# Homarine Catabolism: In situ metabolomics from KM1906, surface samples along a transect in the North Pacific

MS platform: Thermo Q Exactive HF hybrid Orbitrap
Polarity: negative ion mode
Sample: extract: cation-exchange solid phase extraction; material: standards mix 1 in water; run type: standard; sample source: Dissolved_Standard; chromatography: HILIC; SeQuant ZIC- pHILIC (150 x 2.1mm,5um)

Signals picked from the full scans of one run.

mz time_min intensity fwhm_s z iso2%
191.055 11.63 3.3e5 110 - -
488.162 11.63 3.0e5 11 1 -
168.027 11.63 1.4e5 16 - -
130.094 11.63 1.1e5 20 - -
200.173 11.63 7.9e4 114 - -
112.998 11.63 6.6e4 9 - -
155.107 11.63 6.0e4 22 - -
63.961 11.63 5.8e4 14 - -
214.080 11.65 4.0e5 131 - -
96.976 11.65 2.7e5 5 - -
212.017 11.65 1.1e5 54 - -
78.918 11.65 1.0e5 21 - -
150.066 11.65 9.7e4 22 - -
107.024 11.65 8.6e4 5 - -
441.039 11.65 5.9e4 5 - -
459.045 11.66 9.0e4 15 - -
61.017 11.66 7.0e4 5 - -
339.200 11.66 6.9e4 41 - -
149.002 11.66 6.2e4 18 - -
186.158 11.66 5.4e4 48 - -
124.006 11.68 4.1e5 18 - -
218.067 11.68 1.7e5 24 - -
168.024 11.68 1.7e5 16 - -
212.132 11.68 1.1e5 48 - -
320.011 11.68 8.5e4 13 - -
188.010 11.69 1.9e5 15 - -
508.145 11.69 1.2e5 11 - -
560.876 11.69 1.2e5 9 - -
170.984 11.69 9.9e4 15 - -
333.066 11.69 8.9e4 6 - -
164.035 11.69 7.8e4 15 - -
231.087 11.69 6.3e4 9 - -
185.082 11.69 5.6e4 15 - -
143.034 11.71 2.5e5 51 - -
133.013 11.71 2.2e5 26 - -
159.029 11.71 1.1e5 22 - -
181.013 11.71 8.4e4 32 - -
167.032 11.72 1.4e5 15 - -
200.056 11.72 1.2e5 22 - -
127.896 11.72 8.1e4 27 - -
